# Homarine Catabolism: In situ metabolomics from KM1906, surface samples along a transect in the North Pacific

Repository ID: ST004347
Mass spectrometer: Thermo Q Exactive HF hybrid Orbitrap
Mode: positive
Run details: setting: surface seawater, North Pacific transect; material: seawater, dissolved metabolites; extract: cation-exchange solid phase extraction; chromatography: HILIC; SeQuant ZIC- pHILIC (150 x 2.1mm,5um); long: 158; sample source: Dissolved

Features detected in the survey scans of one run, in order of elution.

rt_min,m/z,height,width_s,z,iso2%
3.64,185.117,1.5e4,22,-,-
3.66,120.056,5.9e4,9,-,-
3.66,85.052,5.7e4,8,-,-
3.66,107.061,5.2e4,13,-,-
3.66,98.061,5.2e4,32,-,-
3.66,69.045,4.6e4,18,-,-
3.66,123.056,4.2e4,11,-,-
3.66,110.072,3.7e4,22,-,-
3.66,474.894,3.6e4,151,-,-
3.66,137.057,3.3e4,5,-,-
3.66,106.066,3.3e4,12,-,-
3.66,111.067,3.2e4,15,-,-
3.66,144.081,2.6e4,10,-,-
3.66,70.041,2.6e4,14,-,-
3.66,120.081,2.4e4,13,-,-
3.66,186.185,2.3e4,31,-,-
3.66,134.097,2.0e4,12,-,-
3.66,111.081,1.8e4,42,-,-
3.66,108.045,1.7e4,30,-,-
3.66,230.175,1.5e4,16,-,-
3.66,239.128,1.5e4,7,-,-
3.66,153.128,1.4e4,10,-,-
3.68,226.054,3.8e4,22,-,-
3.68,246.134,2.1e4,24,-,-
3.68,150.128,1.7e4,16,-,-
3.68,663.454,1.4e4,7,-,-
3.69,112.087,2.5e4,32,-,-
3.69,71.050,1.9e4,7,-,-
3.69,73.040,1.9e4,25,-,-
3.69,173.071,1.8e4,15,-,-
3.69,154.123,1.5e4,7,-,-
3.71,121.040,3.2e4,21,-,-
3.71,71.069,2.5e4,29,-,-
3.71,261.144,1.7e4,26,-,-
3.71,346.175,1.7e4,13,-,-
3.71,138.092,1.5e4,15,-,-
3.71,366.373,1.4e4,11,-,-
3.72,246.243,1.9e4,71,-,-
3.72,170.154,1.9e4,98,-,-
3.72,124.112,1.7e4,24,-,-
3.72,84.045,1.5e4,33,-,-
3.72,136.062,1.5e4,39,-,-
3.74,230.085,1.8e4,44,-,-
3.75,125.043,2.5e4,34,-,-
3.75,77.039,2.3e4,36,-,-
3.75,183.169,2.0e4,95,-,-
3.75,126.066,2.0e4,114,-,-
3.75,218.212,1.9e4,130,-,-
3.75,153.077,1.7e4,87,-,-
3.77,128.144,2.1e4,22,-,-
3.77,428.276,2.0e4,54,-,-
3.77,145.097,2.0e4,36,-,-
3.77,138.033,1.9e4,12,-,-
3.77,72.045,1.5e4,24,-,-
3.77,126.078,1.5e4,6,-,-
3.77,152.128,1.5e4,26,-,-
3.79,141.984,1.9e4,51,-,-
3.79,438.380,1.9e4,68,-,-
3.79,143.082,1.8e4,15,-,-
3.79,306.181,1.8e4,38,-,-
3.79,278.212,1.6e4,105,-,-
3.79,264.160,1.4e4,35,-,-
3.80,159.999,5.6e4,19,-,-
3.80,117.042,1.9e4,16,-,-
3.80,202.032,1.8e4,22,-,-
3.80,214.984,1.6e4,86,-,-
3.80,102.067,1.5e4,15,-,-
3.82,110.061,6.8e4,30,-,-
3.82,391.961,2.3e4,38,-,-
3.82,199.054,2.1e4,99,-,-
3.82,155.154,1.7e4,6,-,-
3.82,180.066,1.5e4,8,-,-
3.83,350.327,1.5e4,31,-,-
3.83,240.233,1.4e4,11,-,-
3.85,158.097,2.0e4,170,-,-
3.85,207.090,1.7e4,21,-,-
3.86,126.128,2.1e4,180,-,-
3.86,183.150,2.1e4,88,-,-
3.86,189.149,1.7e4,123,-,-
3.86,239.128,1.7e4,17,-,-
3.86,150.092,1.6e4,15,-,-
3.86,140.011,1.6e4,26,-,-
3.86,228.123,1.6e4,50,-,-
3.86,437.346,1.5e4,17,-,-
3.86,460.270,1.5e4,17,-,-
3.88,227.319,1.7e4,22,-,-
3.88,105.070,1.6e4,24,-,-
3.88,130.065,1.5e4,51,-,-
3.88,288.113,1.4e4,12,-,-
3.89,160.133,1.4e4,13,-,-
3.91,182.118,2.3e4,25,-,-
3.91,139.076,1.8e4,39,-,-
3.91,521.359,1.6e4,11,-,-
3.91,149.014,1.5e4,7,-,-
3.91,121.102,1.4e4,24,-,-
3.94,109.065,1.5e4,50,-,-
3.96,140.046,3.8e4,22,-,-
3.96,146.081,2.9e4,32,-,-
3.96,104.037,1.6e4,19,-,-
3.97,88.022,1.5e4,34,-,-
3.97,288.254,1.4e4,33,-,-
3.97,212.165,1.4e4,15,-,-
3.99,141.066,2.8e4,34,-,-
3.99,194.998,1.7e4,44,-,-
3.99,316.285,1.6e4,59,-,-
3.99,112.113,1.5e4,7,-,-
4.00,202.217,1.6e4,23,-,-
4.02,394.353,1.5e4,18,-,-
4.02,230.065,1.5e4,7,-,-
4.03,128.144,1.7e4,24,-,-
4.03,152.071,1.6e4,10,-,-
4.03,200.968,1.6e4,37,-,-
4.03,160.133,1.4e4,9,-,-
4.03,271.275,1.4e4,16,-,-
4.05,342.108,4.2e4,142,-,-
4.05,116.053,2.6e4,109,-,-
4.05,124.076,1.7e4,5,-,-
4.05,140.082,1.7e4,23,-,-
4.05,67.030,1.4e4,7,-,-
4.05,180.066,1.4e4,14,-,-
4.07,142.004,1.6e4,112,-,-
4.07,278.203,1.6e4,12,-,-
4.08,469.939,1.6e4,19,-,-
4.08,366.373,1.6e4,81,-,-
4.08,139.076,1.5e4,37,-,-
4.08,150.092,1.5e4,19,-,-
4.13,506.040,1.5e4,13,-,-
4.13,232.155,1.5e4,11,-,-
4.13,432.238,1.4e4,41,-,-
4.14,100.040,1.5e4,41,-,-
4.16,399.891,2.0e4,148,-,-
4.16,113.035,1.6e4,34,-,-
4.17,141.984,1.9e4,13,-,-
4.17,552.872,1.7e4,59,-,-
4.17,356.280,1.6e4,42,-,-
4.17,202.144,1.5e4,91,-,-
4.19,115.087,2.0e4,91,-,-
4.21,218.073,2.6e4,36,-,-
4.21,334.311,1.8e4,35,-,-
4.21,227.314,1.5e4,10,-,-
4.24,136.112,1.8e4,32,-,-
4.24,104.107,1.8e4,182,-,-
4.24,157.097,1.5e4,14,-,-
4.24,120.081,1.5e4,15,-,-
4.26,198.113,1.6e4,29,-,-
4.26,213.114,1.5e4,34,-,-
4.26,460.270,1.5e4,5,-,-
4.27,207.018,4.9e4,136,-,-
4.27,170.045,3.0e4,17,-,-
4.27,256.059,1.8e4,42,-,-
4.27,222.113,1.5e4,15,-,-
4.27,334.945,1.5e4,13,-,-
4.27,225.124,1.5e4,10,-,-
4.29,143.054,2.2e4,24,-,-
4.30,139.050,4.0e4,37,-,-
4.30,150.085,2.3e4,40,-,-
4.30,184.038,1.9e4,17,-,-
4.30,304.176,1.8e4,35,-,-
4.30,371.327,1.4e4,20,-,-
4.32,196.091,2.4e4,42,-,-
4.32,227.315,1.6e4,24,-,-
4.33,288.113,1.6e4,43,-,-
4.37,104.037,1.4e4,26,-,-
4.38,165.139,1.8e4,153,-,-
4.41,521.359,1.4e4,24,-,-
4.43,164.971,1.6e4,39,-,-
4.44,117.066,1.4e4,18,-,-
4.44,399.395,1.4e4,29,-,-
4.46,405.135,2.5e4,32,-,-
4.46,340.349,2.1e4,27,-,-
4.46,447.348,1.4e4,9,-,-
4.48,367.332,1.6e4,15,-,-
4.48,149.014,1.5e4,14,-,-
4.48,160.133,1.4e4,25,-,-
4.48,197.154,1.4e4,25,-,-
4.48,384.145,1.4e4,10,-,-
4.49,140.071,3.1e4,34,-,-
4.49,239.128,1.6e4,23,-,-
4.51,112.040,1.9e4,29,-,-
4.51,170.154,1.6e4,37,-,-
4.51,95.019,1.5e4,54,-,-
4.51,127.112,1.5e4,6,-,-
4.52,246.134,2.2e4,36,-,-
4.52,115.076,1.7e4,21,-,-
4.57,99.081,1.7e4,10,-,-
4.57,234.918,1.4e4,28,-,-
4.59,157.097,1.6e4,8,-,-
4.59,251.223,1.5e4,15,-,-
4.59,240.919,1.5e4,22,-,-
4.62,130.109,1.8e4,13,-,-
4.62,117.139,1.4e4,8,-,-
4.63,186.009,1.4e4,19,-,-
4.65,107.061,6.9e4,6,-,-
4.65,106.066,3.3e4,14,-,-
4.65,200.128,3.2e4,18,-,-
4.65,120.081,2.9e4,11,-,-
4.65,84.081,2.7e4,40,-,-
4.65,134.097,1.7e4,31,-,-
4.65,497.970,1.7e4,11,-,-
4.65,122.072,1.6e4,6,-,-
